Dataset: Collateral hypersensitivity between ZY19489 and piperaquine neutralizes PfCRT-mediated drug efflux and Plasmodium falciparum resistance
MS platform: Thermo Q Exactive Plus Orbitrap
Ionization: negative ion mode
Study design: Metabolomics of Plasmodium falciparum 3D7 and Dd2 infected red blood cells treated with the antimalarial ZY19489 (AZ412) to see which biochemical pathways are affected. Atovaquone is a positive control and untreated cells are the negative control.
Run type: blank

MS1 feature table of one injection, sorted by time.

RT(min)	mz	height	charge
21.56	500.409	9.4e4	-
21.56	333.209	7.0e4	-
21.57	568.508	4.1e5	1
21.57	554.456	2.4e5	1
21.57	473.340	7.0e4	-
21.57	409.273	6.6e4	-
21.57	468.335	6.3e4	-
21.57	582.451	5.3e4	-
21.58	342.266	1.4e5	-
21.58	611.156	1.3e5	1
21.58	422.341	5.8e4	-
21.59	339.303	2.5e5	1
21.59	783.698	7.0e4	-
21.59	421.346	5.4e4	-
21.59	303.198	5.3e4	-
21.60	346.261	5.2e4	-
21.60	404.283	5.1e4	-
21.60	512.453	5.1e4	-
21.61	786.532	2.8e5	1
21.61	596.575	1.5e5	1
21.61	759.668	8.9e4	1
21.61	745.506	6.2e4	-
21.61	468.382	5.5e4	-
21.61	397.382	5.2e4	-
21.62	532.420	5.0e5	-
21.62	503.425	1.5e5	1
21.62	561.408	9.1e4	-
21.62	493.402	6.8e4	-
21.62	344.282	6.7e4	-
21.62	604.419	6.1e4	-
21.62	547.432	5.6e4	-
21.62	586.518	5.6e4	-
21.62	560.412	5.4e4	-
21.63	855.791	4.1e5	1
21.63	381.233	2.5e5	-
21.63	877.773	1.6e5	1
21.63	625.339	1.3e5	-
21.63	458.406	1.2e5	-
21.63	531.424	6.6e4	-
21.63	765.687	6.2e4	-
21.63	823.765	5.9e4	1
21.64	271.229	4.1e5	1
21.64	459.337	2.1e5	1
21.64	510.399	2.0e5	1
21.64	441.407	1.5e5	1
21.64	485.351	1.3e5	1
21.64	433.357	1.1e5	-
21.64	463.369	7.6e4	-
21.64	405.314	6.2e4	-
21.64	851.760	6.1e4	-
21.65	451.356	1.5e5	1
21.65	393.350	7.4e4	-
21.65	400.272	5.7e4	-
21.66	390.249	3.5e5	1
21.66	389.253	1.7e5	-
21.66	345.245	1.6e5	-
21.66	442.366	1.4e5	-
21.66	420.278	1.2e5	1
21.66	460.291	8.9e4	-
21.66	427.405	7.1e4	-
21.66	630.526	6.2e4	-
21.66	456.335	6.2e4	-
21.66	320.062	5.2e4	-
21.67	416.284	1.4e5	-
21.67	366.228	1.0e5	-
21.67	380.213	1.0e5	-
21.67	510.429	7.6e4	-
21.67	453.408	5.7e4	-
21.68	373.272	1.6e5	-
21.68	313.240	1.0e5	-
21.68	782.501	6.8e4	1
21.68	370.309	6.8e4	-
21.68	501.336	6.6e4	-
21.68	348.258	6.4e4	-
21.69	286.240	3.5e5	1
21.69	392.265	6.2e4	-
21.70	338.272	1.7e5	1
21.70	431.342	1.4e5	1
21.70	415.309	7.4e4	-
21.70	380.282	6.7e4	-
21.70	614.514	5.8e4	-
21.70	324.256	5.2e4	-
21.71	481.366	2.0e5	1
21.71	528.476	1.8e5	1
21.71	452.340	7.8e4	-
21.72	478.319	9.0e4	-
21.72	369.303	5.8e4	-
21.72	425.377	5.1e4	-
21.73	425.268	5.9e4	-
21.74	511.450	1.6e5	-
21.74	500.372	1.1e5	-
21.75	509.364	5.7e5	1
21.75	474.398	5.7e5	-
21.75	519.401	5.3e5	1
21.75	495.380	4.5e5	1
21.75	518.405	2.5e5	-
21.75	379.298	1.0e5	1
21.75	758.501	8.5e4	-
21.75	827.760	7.8e4	1
21.75	751.672	7.0e4	1
21.75	499.341	6.5e4	-
21.75	535.450	5.7e4	-
21.75	547.393	5.7e4	-
21.75	546.396	5.4e4	-
21.75	471.336	5.2e4	-
21.76	455.424	4.3e5	1
21.76	810.532	4.2e5	1
21.76	373.264	1.5e5	1
21.76	507.346	1.2e5	-
21.76	398.309	1.2e5	-
21.76	433.275	8.0e4	-
21.76	517.441	7.8e4	-
21.76	449.353	6.0e4	-
21.76	482.406	5.3e4	-
21.76	611.323	5.3e4	-
21.76	776.557	5.3e4	-
21.77	425.260	1.4e5	-
21.77	356.282	5.8e4	-
21.77	433.322	5.3e4	-
21.78	399.305	5.0e5	-
21.78	483.346	4.7e5	1
21.78	272.224	4.3e5	1
21.78	554.492	2.3e5	1
21.78	606.451	6.0e4	-
21.78	298.248	5.2e4	-
21.79	428.315	4.1e5	1
21.79	459.338	2.2e5	1
21.79	559.435	1.5e5	1
21.79	419.291	9.7e4	-
21.79	389.260	5.8e4	-
21.79	462.350	5.1e4	-
21.80	443.313	1.2e5	1
21.80	575.464	8.1e4	1
21.80	442.316	6.6e4	-
21.80	423.361	5.2e4	-
21.81	478.392	1.6e5	1
21.81	530.461	1.4e5	-
21.81	551.443	1.0e5	-
21.82	531.457	5.2e5	1
21.82	447.363	1.4e5	1
21.82	565.427	1.2e5	1
21.82	421.322	5.9e4	-
21.83	492.408	3.6e5	1
21.83	472.414	6.2e4	-
21.83	295.240	5.6e4	-
21.84	359.293	1.3e5	-
21.84	459.326	8.2e4	-
21.84	469.286	6.7e4	-
21.84	529.343	6.6e4	-
21.85	427.320	1.6e5	1
21.85	496.377	6.7e4	-
21.85	553.388	5.7e4	-
21.86	304.230	2.5e5	1
21.87	388.288	7.4e4	1
21.87	392.330	5.3e4	-
21.88	425.304	1.3e5	1
21.88	365.283	1.0e5	-
21.88	412.309	9.6e4	-
21.88	397.334	6.0e4	-
21.89	299.260	1.1e5	-
21.89	445.359	5.8e4	-
21.90	385.309	1.9e5	1
21.90	297.281	6.2e4	-
21.91	351.223	2.7e5	1
21.91	447.326	8.0e4	1
21.91	510.419	7.8e4	-
21.91	426.336	5.3e4	-
21.92	538.461	6.0e4	-
21.93	346.240	1.9e5	1
21.93	477.312	5.1e4	-
21.94	484.378	4.3e5	1
21.94	485.362	4.0e5	1
21.94	476.281	2.2e5	1
21.94	297.245	2.1e5	1
21.94	521.398	1.9e5	1
21.94	500.325	1.8e5	1
21.94	501.357	1.3e5	1
21.94	468.335	5.8e4	-
21.95	406.346	1.8e5	1
21.96	321.212	3.6e5	1
21.96	408.314	1.3e5	1
21.97	434.293	1.7e5	1
21.97	431.306	6.5e4	-
21.97	448.320	5.6e4	-
21.98	455.351	2.7e5	1
21.98	444.346	1.0e5	-
21.98	481.283	8.1e4	-
21.98	374.293	7.9e4	-
21.98	314.235	5.6e4	-
21.99	317.213	3.5e5	-
21.99	630.526	9.1e4	1
21.99	343.298	6.4e4	-
21.99	418.371	5.2e4	-
22.00	376.324	9.1e4	-
22.01	336.256	9.8e4	-
22.01	338.271	9.0e4	-
22.02	363.223	1.1e5	-
22.02	539.445	8.3e4	-
22.03	771.522	1.7e5	-
22.03	495.380	1.4e5	1
22.03	485.351	1.4e5	1
22.03	498.356	1.4e5	-
22.03	318.217	7.3e4	-
22.03	463.369	6.4e4	-
22.04	532.420	4.5e5	-
22.04	855.791	3.7e5	1
22.04	759.668	1.4e5	1
22.04	625.338	1.4e5	1
22.04	373.309	1.1e5	1
22.04	749.528	9.1e4	-
22.04	560.412	7.6e4	-
22.04	391.311	7.2e4	-
22.04	493.401	6.9e4	-
22.04	591.398	5.1e4	-
22.05	877.773	2.1e5	1
22.05	503.425	1.4e5	1
22.05	538.424	9.8e4	-
22.05	561.408	8.4e4	-
22.05	605.415	5.9e4	-
22.05	604.419	5.5e4	-
22.06	327.255	2.6e5	1
22.06	586.518	6.9e4	-
22.06	547.432	6.2e4	-
22.06	531.424	5.2e4	-
22.07	299.260	1.2e5	-
22.07	489.386	5.1e4	-
22.08	772.525	7.5e4	-
22.08	458.353	5.9e4	-
22.09	482.398	1.6e5	1
22.09	570.524	6.8e4	-
22.09	783.698	5.8e4	-
22.09	529.343	5.1e4	-
22.10	329.192	6.0e4	-
22.11	391.276	4.8e5	1
22.11	345.283	3.4e5	1
22.11	411.325	3.2e5	1
22.11	455.424	2.9e5	1
22.11	354.266	1.7e5	1
22.11	401.304	1.5e5	1
22.11	556.471	1.1e5	1
22.11	477.335	8.5e4	-
22.11	344.287	8.3e4	-
22.11	517.441	6.4e4	-
22.11	379.254	6.3e4	-
22.12	403.319	7.8e4	-
22.12	365.269	7.5e4	-
22.13	474.357	7.9e4	-
22.13	342.271	6.4e4	-
22.14	447.338	4.1e5	1
22.14	414.288	2.3e5	1
22.14	395.249	1.9e5	1
22.14	339.303	1.3e5	1
22.14	579.477	1.3e5	1
22.14	363.253	8.6e4	-
22.14	377.238	6.1e4	-
22.15	343.267	2.6e5	1
22.15	431.343	1.6e5	1
22.15	389.291	6.9e4	-
22.16	365.282	7.8e4	-
22.16	321.245	7.0e4	-
22.16	387.275	6.1e4	-
22.16	459.325	5.2e4	-
22.17	395.366	5.7e5	1
22.17	297.245	1.9e5	1
22.17	433.358	7.6e4	-
22.17	508.403	7.0e4	-
22.18	497.398	2.1e5	1
22.18	444.346	1.4e5	1
22.18	327.303	8.4e4	-
22.19	466.367	1.5e5	1
22.19	571.446	8.9e4	1
22.20	578.493	2.0e5	1
22.20	286.240	1.5e5	1
22.20	589.407	6.3e4	-
22.21	483.382	5.7e5	1
22.21	459.398	1.3e5	1
22.21	468.335	5.5e4	-
22.22	469.403	4.9e5	1
22.22	459.383	1.3e5	1
22.22	447.346	1.1e5	-
22.22	445.359	9.1e4	1
22.23	478.392	2.8e5	1
22.23	441.408	1.3e5	1
22.23	582.451	9.6e4	1
22.24	380.283	2.0e5	1
22.24	475.356	9.0e4	-
22.24	430.370	5.9e4	-
22.24	434.293	5.1e4	-
22.25	435.361	1.7e5	1
22.27	472.378	1.5e5	-
22.27	357.314	1.1e5	1
22.29	439.276	1.2e5	-
22.29	363.280	5.4e4	-
22.29	329.282	5.3e4	-
22.30	460.321	1.5e5	1
22.30	424.271	8.3e4	-
22.30	446.276	5.9e4	-
22.31	454.356	3.7e5	1
22.31	380.263	1.5e5	1
22.31	552.477	7.8e4	1
22.32	469.440	3.6e5	1
22.32	430.331	2.0e5	1
22.32	299.260	1.3e5	1
22.32	326.272	1.3e5	1
22.32	407.366	1.1e5	1
22.32	531.457	7.8e4	1
22.33	510.419	1.7e5	1
22.34	495.419	5.5e4	-
22.35	507.419	1.3e5	-
22.35	371.330	6.8e4	-
22.36	464.340	9.5e4	1
22.36	512.482	7.5e4	1
22.37	429.372	3.0e5	1
22.37	532.391	6.8e4	-
22.38	433.358	8.4e4	-
22.38	483.301	6.1e4	-
22.39	341.282	1.9e5	1
22.40	299.203	3.5e5	1
22.40	417.327	2.5e5	1
22.40	502.417	1.4e5	1
22.40	361.221	9.4e4	-
22.41	289.220	3.3e5	1
22.41	381.350	8.8e4	-
22.41	323.191	7.7e4	-
22.41	440.351	6.3e4	-
22.42	333.228	1.7e5	-
22.42	309.206	1.4e5	1
22.42	426.325	1.0e5	1
22.42	332.231	8.3e4	-
22.42	288.224	8.1e4	-
22.43	579.309	2.4e5	1
22.43	555.288	1.8e5	1
22.43	649.249	1.6e5	1
22.43	578.313	1.4e5	-
22.43	554.492	1.4e5	-
22.43	947.577	6.4e4	1
22.44	298.240	6.8e4	-
